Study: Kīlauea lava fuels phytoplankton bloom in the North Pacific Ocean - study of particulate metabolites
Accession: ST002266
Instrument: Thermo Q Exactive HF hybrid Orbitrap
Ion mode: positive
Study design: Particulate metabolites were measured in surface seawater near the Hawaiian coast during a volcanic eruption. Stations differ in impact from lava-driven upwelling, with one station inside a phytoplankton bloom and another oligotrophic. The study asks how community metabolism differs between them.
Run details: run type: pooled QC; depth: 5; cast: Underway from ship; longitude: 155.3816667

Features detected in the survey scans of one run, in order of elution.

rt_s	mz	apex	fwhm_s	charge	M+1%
373	123.0458	1.2e5	1	-	-
373	170.4693	4.0e4	18	-	-
374	236.1645	1.4e5	3	1	17
374	99.0139	4.8e4	3	-	-
374	123.0458	1.1e5	2	-	-
374	102.0425	4.6e4	14	-	-
375	188.5634	1.8e5	7	-	-
376	123.0459	1.4e5	6	-	-
376	467.2829	4.0e4	2	-	-
376	188.5634	1.8e5	2	-	-
376	111.5379	4.6e4	10	-	-
377	99.0140	6.2e4	2	-	-
377	102.0430	3.7e4	5	-	-
377	99.0141	5.6e4	2	-	-
377	197.0201	5.5e4	9	-	-
377	212.9859	3.7e4	5	-	-
378	111.0206	8.3e5	3	-	-
379	141.9835	8.8e4	4	-	-
379	112.5197	3.8e4	4	-	-
379	361.1969	7.8e4	2	-	-
380	360.1905	6.0e4	3	-	-
380	111.5375	3.8e4	10	-	-
380	185.1170	3.7e4	10	-	-
380	359.1842	3.7e4	2	-	-
380	239.1278	3.4e4	22	-	-
380	141.9835	9.3e4	2	-	-
381	103.0344	3.8e4	12	-	-
381	459.2339	5.7e4	2	-	-
381	99.0141	5.5e4	3	-	-
381	171.1015	4.0e4	9	-	-
381	190.0582	4.6e4	14	-	-
382	167.5484	8.7e4	20	-	-
382	156.9906	3.4e5	4	-	-
382	209.0767	7.5e4	19	-	-
382	119.0856	3.8e4	4	-	-
382	157.9874	3.7e4	108	-	-
382	188.5634	2.4e5	6	-	-
382	222.5747	6.4e4	22	-	-
382	198.1853	4.1e4	31	-	-
383	198.1489	1.7e5	3	1	13
383	216.1594	1.2e5	3	-	-
383	296.1411	9.5e4	3	-	-
383	99.0135	4.1e4	3	-	-
384	141.9835	8.9e4	11	-	-
384	157.0859	4.9e4	6	-	-
384	292.8854	3.7e4	13	-	-
384	274.0896	4.7e4	20	-	-
385	99.0141	5.5e4	4	-	-
385	470.9428	6.7e4	3	-	-
385	111.5380	5.0e4	9	-	-
385	101.0795	3.7e4	27	-	-
385	111.0206	8.4e5	3	-	-
386	123.0458	1.3e5	6	-	-
386	286.9419	1.9e5	553	-	-
386	197.0199	5.4e4	3	-	-
386	340.0720	3.5e4	11	-	-
387	149.0234	4.2e5	63	-	-
387	101.9847	9.3e4	368	-	-
387	169.0088	7.6e4	15	-	-
387	188.5634	2.3e5	3	-	-
387	372.0633	3.5e4	83	-	-
387	157.0860	4.7e4	17	-	-
388	102.0424	5.5e4	10	-	-
388	228.2323	3.5e4	61	-	-
388	202.1434	6.6e4	56	-	-
388	197.0201	5.0e4	5	-	-
388	640.0340	3.7e4	2	-	-
388	642.0312	3.5e4	3	-	-
388	156.9907	3.4e5	3	-	-
388	625.0046	9.5e4	2	-	-
388	623.0078	7.9e4	3	-	-
389	111.0208	8.3e5	3	-	-
389	188.5634	2.1e5	4	-	-
389	98.9951	8.4e4	419	-	-
389	171.1015	3.8e4	3	-	-
389	149.0961	3.7e4	9	-	-
390	201.1499	1.6e5	56	-	-
390	126.5423	3.5e4	11	-	-
390	218.1571	2.9e5	59	1	14
391	156.9907	4.0e5	2	-	-
391	240.1390	5.6e4	53	-	-
391	201.1462	7.8e4	55	-	-
391	169.0170	5.2e4	376	-	-
391	304.2482	4.1e4	22	-	-
391	90.0089	3.8e4	25	-	-
392	112.5198	4.1e4	10	-	-
392	153.1274	3.8e4	92	-	-
392	168.0099	9.0e4	425	-	-
392	141.9835	1.1e5	6	-	-
393	202.1801	3.5e4	2	-	-
393	188.5634	2.0e5	6	-	-
393	123.0459	1.3e5	7	-	-
393	197.0201	5.5e4	3	-	-
395	201.1306	1.1e5	58	-	-
395	169.0088	7.5e4	11	-	-
395	99.0141	5.4e4	5	-	-
396	94.5459	1.0e5	4	-	-
396	197.0201	6.2e4	12	-	-
396	222.5752	6.0e4	14	-	-
396	171.0057	2.4e5	532	-	-
396	185.1166	3.4e4	7	-	-
397	95.0496	3.9e5	16	-	-
397	156.9907	3.3e5	2	-	-
397	102.0258	5.2e4	27	-	-
397	211.0965	3.8e4	38	-	-
397	171.1015	4.5e4	10	-	-
398	181.0902	4.0e4	3	-	-
399	112.5197	3.6e4	4	-	-
399	265.1232	3.4e4	2	-	-
399	190.9931	3.6e4	188	-	-
399	111.0206	8.6e5	2	-	-
400	141.9835	8.9e4	8	-	-
401	118.1229	3.9e4	10	-	-
401	188.5634	1.8e5	7	-	-
402	99.0141	4.9e4	7	-	-
402	209.2013	4.8e4	31	-	-
402	185.1171	3.6e4	5	-	-
403	222.5761	5.9e4	8	-	-
403	205.0860	4.6e4	3	-	-
403	489.3074	3.8e4	3	-	-
404	171.1014	4.0e4	2	-	-
405	426.2407	4.6e4	3	-	-
405	111.0235	3.8e4	4	-	-
405	141.9835	6.9e4	1	-	-
405	112.5195	3.7e4	4	-	-
405	185.1168	3.6e4	3	-	-
406	123.0459	1.5e5	13	-	-
406	90.0088	4.1e4	9	-	-
406	119.0857	3.4e4	12	-	-
407	171.1014	3.7e4	2	-	-
407	112.0375	3.5e4	28	-	-
407	190.9794	5.1e4	188	-	-
408	111.5380	5.4e4	22	-	-
408	260.1493	4.2e4	46	-	-
408	222.5759	5.5e4	2	-	-
408	99.0141	5.0e4	3	-	-
409	156.9907	4.0e5	25	-	-
409	231.1431	1.5e5	3	-	-
409	197.0202	5.5e4	5	-	-
409	148.1059	5.1e4	3	-	-
409	132.0353	5.0e4	66	-	-
410	141.9836	8.4e4	6	-	-
410	111.0206	9.2e5	8	-	-
410	128.1072	3.4e4	19	-	-
410	150.1278	3.4e4	58	-	-
411	188.5635	2.0e5	7	-	-
412	99.5127	3.4e4	16	-	-
412	197.0202	6.5e4	7	-	-
412	111.5380	5.7e4	1	-	-
413	102.0425	5.2e4	26	-	-
413	185.1169	3.6e4	3	-	-
414	123.0459	1.7e5	11	-	-
414	99.0139	5.2e4	2	-	-
414	157.0860	5.0e4	26	-	-
415	135.0964	4.1e4	2	-	-
415	176.5538	4.0e4	4	-	-
415	134.0903	1.2e5	3	-	-
415	141.9835	7.9e4	3	-	-
415	298.1569	4.6e4	3	-	-
415	133.0841	1.2e5	3	-	-
415	224.9714	3.4e4	64	-	-
416	149.0234	3.7e5	24	-	-
416	301.1788	4.8e4	2	-	-
416	302.1853	3.8e4	2	-	-
416	112.5199	3.5e4	9	-	-
416	111.0206	8.4e5	4	-	-
416	99.0141	6.2e4	2	-	-
416	141.9835	9.0e4	1	-	-
417	613.3125	4.1e4	2	-	-
418	188.5634	2.1e5	8	-	-
418	605.2973	4.5e4	2	-	-
418	612.3076	4.1e4	2	-	-
418	227.1278	6.6e4	3	-	-
419	90.0089	3.6e4	12	-	-
421	102.0424	5.4e4	16	-	-
421	112.5198	3.6e4	3	-	-
421	171.1015	4.8e4	10	-	-
421	513.3249	1.2e5	3	1	28
422	192.1384	7.6e4	4	-	-
422	102.0258	5.3e4	31	-	-
422	373.1278	3.9e4	25	-	-
422	111.0206	8.9e5	6	-	-
423	112.5196	3.8e4	6	-	-
423	90.0089	3.7e4	5	-	-
423	99.0141	5.0e4	3	-	-
423	141.9835	8.7e4	5	-	-
424	169.0088	7.9e4	48	-	-
424	188.5634	1.8e5	5	-	-
424	261.1098	6.2e4	3	-	-
424	183.1394	3.5e4	16	-	-
424	163.0754	9.5e4	5	-	-
424	171.1015	3.8e4	4	-	-
425	222.5742	6.0e4	10	-	-
425	239.1279	6.7e4	4	-	-
425	249.9374	3.5e4	3	-	-
426	246.2428	8.1e4	8	-	-
426	298.1569	4.8e4	2	-	-
426	99.0141	4.7e4	2	-	-
426	131.0351	3.5e4	29	-	-
426	219.1431	4.4e4	3	-	-
